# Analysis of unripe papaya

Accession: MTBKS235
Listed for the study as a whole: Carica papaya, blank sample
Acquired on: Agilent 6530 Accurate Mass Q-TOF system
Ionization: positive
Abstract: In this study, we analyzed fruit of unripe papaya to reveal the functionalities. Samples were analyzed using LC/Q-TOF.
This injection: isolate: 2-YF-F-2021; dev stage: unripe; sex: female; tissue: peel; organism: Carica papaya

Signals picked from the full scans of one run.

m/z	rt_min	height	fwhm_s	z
154.970	0.07	1.8e3	5	-
139.971	0.09	1.5e3	1	-
143.961	0.09	1.4e3	8	-
157.966	0.13	1.8e3	6	-
139.970	0.13	1.7e3	2	-
100.932	0.13	1.3e3	4	-
98.012	0.14	2.1e3	14	-
143.958	0.18	1.3e3	5	-
139.966	0.20	2.2e3	4	-
97.932	0.21	1.3e3	2	-
154.967	0.22	2.0e3	12	-
139.970	0.24	1.7e3	4	-
144.981	0.24	1.2e3	13	-
99.967	0.24	1.4e3	11	-
100.932	0.27	1.6e3	10	-
159.971	0.29	1.3e3	2	-
154.970	0.31	1.8e3	1	-
175.017	0.32	1.7e3	7	-
139.967	0.34	1.7e3	7	-
142.966	0.35	1.6e3	3	-
98.012	0.37	1.7e3	7	-
139.972	0.40	1.4e3	2	-
122.053	0.41	2.7e3	20	-
157.966	0.41	2.2e3	6	-
139.967	0.41	1.7e3	4	-
159.970	0.42	1.2e3	7	-
175.017	0.43	1.9e3	36	-
121.139	0.44	1.7e3	11	-
154.967	0.45	2.1e3	9	-
126.966	0.45	1.7e3	24	-
98.965	0.45	1.9e3	22	-
143.035	0.45	1.2e3	5	-
59.050	0.49	1.3e3	3	-
114.981	0.49	1.8e3	22	-
159.968	0.49	1.2e3	2	-
99.966	0.51	1.4e3	15	-
125.966	0.52	1.8e3	35	-
159.971	0.53	1.3e3	8	-
120.968	0.53	1.4e3	34	-
99.928	0.54	2.4e3	2	-
139.965	0.54	2.0e3	2	-
130.007	0.54	1.5e3	37	-
184.984	0.56	1.4e3	11	-
108.962	0.56	1.3e3	31	-
186.961	0.57	1.3e3	4	-
144.980	0.57	1.3e3	14	-
200.002	0.59	1.6e3	2	-
139.965	0.59	1.9e3	4	-
157.966	0.60	2.7e3	17	-
154.968	0.60	2.2e3	12	-
109.947	0.60	2.1e3	2	-
126.966	0.60	1.6e3	20	-
159.967	0.61	1.3e3	5	-
98.965	0.63	2.1e3	11	-
98.010	0.65	1.6e3	1	-
143.963	0.66	1.3e3	2	-
115.934	0.67	1.3e3	2	-
129.969	0.67	1.2e3	8	-
143.959	0.67	1.3e3	2	-
139.968	0.70	1.5e3	3	-
142.963	0.71	2.0e3	11	-
97.933	0.72	1.2e3	5	-
98.011	0.72	1.8e3	7	-
100.932	0.73	1.7e3	5	-
143.960	0.73	1.7e3	9	-
154.965	0.74	1.9e3	2	-
186.958	0.74	1.6e3	5	-
159.968	0.74	1.3e3	15	-
100.936	0.75	1.9e3	1	-
139.965	0.75	1.8e3	2	-
172.969	0.75	1.2e3	4	-
139.969	0.76	1.7e3	4	-
142.961	0.76	1.9e3	7	-
154.968	0.78	2.1e3	3	-
98.967	0.79	1.3e3	2	-
126.965	0.82	1.6e3	10	-
98.971	0.83	1.3e3	1	-
139.966	0.84	1.8e3	2	-
186.960	0.86	1.5e3	3	-
100.938	0.86	1.2e3	2	-
98.963	0.87	1.6e3	3	-
99.967	0.87	1.3e3	35	-
137.964	0.88	1.3e3	10	-
156.971	0.89	1.3e3	29	-
154.966	0.89	2.0e3	4	-
98.012	0.89	1.8e3	3	-
115.935	0.90	1.3e3	5	-
172.971	0.92	1.5e3	4	-
98.967	0.93	1.3e3	3	-
186.960	0.93	1.3e3	3	-
143.959	0.94	1.4e3	4	-
100.932	0.94	1.5e3	2	-
139.966	0.95	1.7e3	5	-
159.972	0.95	1.3e3	3	-
186.964	0.95	1.2e3	2	-
154.969	0.96	1.8e3	5	-
109.947	0.97	1.9e3	2	-
129.970	0.97	1.4e3	8	-
154.966	0.99	1.4e3	18	-
109.945	1.00	2.0e3	26	-
172.969	1.00	1.6e3	6	-
131.932	1.02	1.9e3	7	-
159.967	1.03	1.5e3	3	-
100.935	1.04	1.4e3	2	-
122.053	1.05	2.7e3	20	-
143.035	1.06	1.3e3	11	-
112.958	1.06	2.4e3	25	-
98.969	1.06	1.3e3	3	-
159.971	1.06	1.2e3	5	-
98.013	1.08	1.4e3	2	-
157.966	1.08	2.8e3	25	-
143.960	1.09	1.4e3	15	-
124.965	1.09	1.3e3	2	-
126.966	1.09	1.3e3	2	-
172.968	1.09	1.2e3	3	-
175.018	1.10	1.5e3	8	-
129.970	1.10	1.2e3	20	-
100.932	1.10	1.7e3	3	-
159.967	1.12	1.4e3	8	-
124.962	1.12	2.1e3	5	-
186.960	1.12	1.5e3	8	-
98.011	1.12	1.4e3	1	-
121.139	1.15	1.6e3	5	-
100.934	1.15	1.3e3	4	-
172.976	1.17	1.2e3	2	-
139.965	1.17	1.8e3	3	-
98.013	1.19	1.5e3	4	-
139.969	1.20	1.6e3	2	-
131.930	1.20	1.9e3	12	-
186.962	1.21	1.5e3	4	-
112.957	1.22	1.9e3	5	-
59.051	1.23	1.4e3	15	-
172.972	1.24	1.4e3	11	-
100.937	1.26	1.5e3	5	-
142.959	1.26	1.9e3	3	-
139.967	1.26	1.4e3	1	-
186.960	1.27	1.7e3	5	-
112.960	1.27	2.1e3	1	-
125.967	1.28	1.3e3	3	-
156.969	1.29	1.4e3	2	-
139.965	1.29	1.8e3	4	-
112.957	1.31	2.0e3	4	-
131.931	1.31	1.5e3	4	-
159.970	1.31	1.5e3	29	-
100.938	1.31	1.3e3	2	-
143.036	1.32	1.2e3	5	-
122.053	1.34	2.8e3	20	-
142.963	1.35	2.0e3	38	-
112.959	1.35	1.9e3	5	-
139.969	1.36	1.5e3	3	-
959.963	1.36	1.3e3	20	-
154.967	1.37	1.5e3	10	-
98.012	1.37	1.3e3	8	-
186.959	1.37	1.9e3	3	-
98.966	1.37	1.9e3	4	-
131.930	1.37	1.8e3	16	-
121.139	1.38	1.7e3	13	-
139.963	1.39	1.8e3	2	-
98.970	1.40	1.3e3	3	-
186.959	1.43	1.7e3	1	-
156.972	1.44	1.3e3	17	-
143.961	1.44	1.6e3	14	-
139.966	1.45	1.7e3	3	-
157.966	1.45	3.0e3	16	-
186.961	1.45	2.0e3	11	-
172.973	1.45	1.7e3	6	-
100.933	1.45	1.5e3	4	-
959.961	1.46	1.5e3	7	-
89.940	1.46	1.2e3	18	-
154.968	1.47	1.3e3	2	-
125.965	1.48	1.2e3	17	-
154.966	1.50	1.5e3	2	-
159.967	1.50	1.3e3	3	-
129.969	1.51	1.3e3	13	-
154.998	1.51	1.3e3	6	-
143.959	1.51	1.3e3	2	-
126.963	1.52	1.2e3	1	-
175.016	1.52	2.4e3	2	-
130.006	1.52	1.8e3	5	-
172.973	1.53	1.4e3	4	-
109.945	1.54	1.7e3	15	-
176.023	1.54	1.4e3	3	-
143.964	1.54	1.2e3	2	-
117.935	1.55	2.3e3	43	-
119.029	1.55	1.3e3	14	-
102.013	1.56	2.6e3	8	-
130.008	1.56	1.6e3	3	-
100.937	1.56	1.6e3	8	-
175.018	1.57	2.7e3	8	-
147.023	1.57	1.2e3	9	-
122.053	1.59	2.6e3	8	-
142.961	1.59	2.3e3	6	-
255.938	1.59	1.7e3	5	-
152.037	1.59	1.5e3	5	-
153.031	1.59	1.3e3	2	-
130.009	1.59	1.5e3	4	-
223.988	1.60	2.0e3	5	-
98.965	1.60	1.6e3	8	-
170.061	1.60	2.7e3	5	-
66.020	1.60	2.5e3	4	-
99.053	1.60	1.7e3	6	-
179.065	1.60	1.3e3	6	-
153.034	1.61	1.5e3	2	-
68.983	1.61	2.9e3	5	-
129.025	1.61	2.8e3	6	-
130.006	1.61	1.4e3	2	-
184.026	1.61	1.4e3	5	-
77.994	1.61	1.2e3	4	-
149.953	1.61	2.1e3	6	-
198.939	1.61	2.0e3	4	-
186.067	1.61	1.4e3	2	-
151.950	1.61	1.3e3	7	-
214.914	1.62	2.1e3	5	-
70.034	1.62	1.5e3	5	-
169.052	1.62	1.7e3	4	-
413.214	1.62	1.6e3	4	-
142.053	1.62	1.4e3	18	-
131.930	1.63	1.7e3	7	-
159.969	1.63	1.4e3	2	-
100.938	1.63	1.4e3	2	-
143.999	1.63	1.4e3	6	-
182.902	1.63	2.4e3	5	-
143.959	1.63	1.8e3	6	-
154.996	1.64	1.2e3	3	-
114.983	1.64	2.5e3	15	-
129.972	1.64	1.5e3	9	-
184.984	1.65	1.4e3	8	-
142.961	1.65	2.2e3	7	-
132.131	1.65	1.7e3	7	-
62.983	1.66	1.3e3	9	-
172.974	1.67	1.6e3	9	-
157.966	1.67	2.8e3	5	-
100.942	1.68	1.4e3	4	-
98.969	1.69	2.0e3	4	-
112.959	1.69	2.1e3	16	-
186.960	1.69	1.7e3	4	-
156.971	1.70	1.6e3	7	-
139.966	1.70	2.4e3	17	-
154.967	1.70	1.7e3	13	-
109.945	1.71	1.7e3	5	-
124.963	1.71	1.7e3	34	-
133.096	1.71	1.3e3	3	-
291.155	1.71	1.3e3	2	-
143.035	1.71	1.3e3	3	-
142.964	1.72	2.5e3	1	-
116.071	1.72	1.8e3	3	-
293.182	1.72	2.8e3	7	-
99.926	1.72	2.2e3	18	-
326.126	1.73	2.3e3	4	-
106.004	1.73	1.7e3	4	-
130.007	1.73	1.2e3	5	-
110.071	1.74	2.5e3	3	-
148.115	1.74	1.6e3	4	-
186.961	1.74	1.5e3	2	-
175.224	1.74	1.4e3	2	-
308.116	1.74	1.4e3	2	-
318.131	1.74	1.4e3	3	-
188.175	1.75	2.1e3	8	-
143.575	1.75	1.3e3	2	-
215.103	1.76	2.1e3	4	-
307.195	1.77	1.5e3	2	-
140.010	1.77	1.4e3	4	-
122.053	1.78	2.7e3	11	-
268.855	1.78	1.4e3	4	-
112.897	1.78	1.4e3	3	-
165.076	1.78	1.2e3	4	-
227.115	1.78	1.9e3	3	-
444.791	1.78	1.3e3	3	-
460.768	1.79	2.8e3	3	-
374.807	1.79	2.2e3	3	-
694.680	1.79	1.4e3	2	-
354.815	1.79	1.3e3	3	-
626.691	1.79	2.1e3	2	-
358.833	1.79	2.1e3	3	-
190.912	1.79	2.1e3	2	-
528.757	1.79	2.1e3	2	-
610.717	1.79	2.0e3	2	-
351.215	1.79	1.4e3	2	-
612.718	1.79	1.3e3	2	-
294.843	1.79	1.2e3	2	-
276.871	1.80	1.5e3	3	-
460.854	1.81	2.2e3	2	-
544.812	1.81	1.9e3	1	-
380.073	1.81	1.3e3	3	-
376.895	1.81	2.8e3	2	-
342.116	1.81	1.7e3	2	-
373.027	1.82	1.2e3	2	-
192.998	1.83	2.9e3	3	-
371.023	1.83	2.5e3	2	-
298.992	1.83	1.4e3	5	-
143.574	1.83	1.3e3	4	-
215.101	1.83	2.5e3	10	-
162.075	1.83	2.0e3	8	-
298.995	1.83	1.5e3	3	-
363.007	1.83	1.8e3	2	-
302.063	1.84	2.2e3	1	-
356.987	1.84	1.6e3	2	-
351.211	1.84	1.6e3	4	-
305.154	1.84	1.4e3	2	-
200.002	1.84	1.2e3	2	-
96.960	1.84	1.7e3	5	-
246.180	1.84	1.4e3	8	-
203.101	1.85	2.5e3	3	-
342.136	1.85	2.0e3	3	-
157.966	1.85	1.2e3	6	-
231.979	1.86	1.4e3	5	-
276.047	1.86	2.9e3	3	-
451.095	1.86	2.1e3	3	-
173.014	1.86	1.5e3	2	-
318.126	1.86	1.5e3	3	-
317.093	1.86	2.6e3	3	-
347.085	1.86	2.2e3	2	-
321.033	1.86	1.5e3	5	-
393.089	1.87	3.0e3	5	-
185.074	1.87	2.1e3	6	-
349.036	1.87	1.9e3	3	-
139.965	1.87	1.4e3	4	-
98.023	1.87	2.6e3	6	-
269.104	1.87	1.4e3	3	-
314.031	1.87	1.3e3	4	-
239.096	1.88	2.0e3	3	-
182.984	1.88	1.8e3	8	-
115.049	1.88	1.3e3	3	-
194.044	1.88	2.3e3	4	-
138.055	1.88	1.3e3	2	-
476.175	1.88	1.6e3	3	-
121.139	1.88	1.3e3	6	-
480.078	1.89	2.8e3	4	-
320.034	1.89	1.5e3	3	-
243.183	1.89	1.3e3	1	-
202.071	1.89	3.1e3	6	-
122.055	1.89	3.0e3	12	-
70.029	1.89	2.5e3	5	-
642.131	1.89	1.5e3	3	-
296.249	1.90	2.5e3	5	-
228.083	1.90	1.3e3	2	-
447.009	1.91	1.7e3	6	-
482.086	1.91	1.2e3	4	-
60.081	1.91	3.0e3	6	-
284.082	1.91	2.4e3	3	-
241.081	1.91	2.3e3	6	-
154.049	1.91	2.0e3	5	-
366.035	1.91	1.6e3	4	-
348.025	1.91	1.4e3	5	-
253.108	1.91	1.4e3	1	-
231.098	1.92	1.8e3	7	-
56.050	1.92	1.6e3	6	-
349.031	1.93	2.2e3	4	-
212.075	1.93	1.7e3	4	-
279.109	1.93	2.7e3	3	-
242.066	1.93	2.3e3	5	-
228.086	1.93	1.5e3	4	-
172.060	1.93	1.3e3	8	-
194.042	1.93	1.9e3	4	-
261.095	1.93	1.6e3	2	-
117.040	1.94	1.5e3	3	-
132.062	1.94	1.7e3	6	-
224.113	1.95	2.1e3	2	-
235.096	1.95	1.6e3	7	-
225.088	1.95	1.4e3	2	-
529.094	1.96	1.5e3	4	-
194.078	1.96	1.5e3	3	-
593.189	1.96	1.5e3	5	-
513.029	1.96	2.6e3	6	-
262.105	1.96	1.7e3	3	-
355.030	1.97	1.7e3	4	-
246.094	1.97	1.6e3	2	-
297.562	1.97	1.4e3	3	-
190.021	1.97	2.8e3	7	-
328.106	1.97	2.1e3	6	-
114.949	1.97	1.7e3	4	-
198.968	1.98	2.2e3	8	-
128.067	1.98	2.1e3	6	-
98.059	1.98	1.8e3	8	-
176.088	1.98	1.6e3	2	-
448.169	1.98	1.5e3	4	-
410.050	1.98	2.8e3	7	-
325.021	1.98	2.3e3	2	-
298.564	1.98	2.2e3	4	-
432.168	1.98	2.1e3	4	-
73.029	1.98	1.6e3	7	-
246.098	1.98	1.3e3	5	-
491.180	1.98	1.3e3	4	-
208.033	1.98	2.9e3	6	-
290.071	1.98	2.7e3	4	-
462.180	1.98	2.0e3	4	-
203.054	1.98	2.0e3	6	-
190.018	1.99	3.0e3	4	-
379.086	1.99	1.9e3	6	-
225.086	1.99	1.3e3	2	-
280.553	1.99	1.2e3	4	-
115.040	1.99	2.1e3	4	-
307.011	1.99	1.9e3	5	-
191.099	1.99	1.7e3	6	-
447.189	1.99	1.6e3	5	-
322.005	1.99	1.4e3	7	-
358.169	1.99	1.2e3	4	-
155.973	2.00	2.5e3	13	-
205.083	2.00	2.2e3	3	-
325.027	2.00	2.1e3	2	-
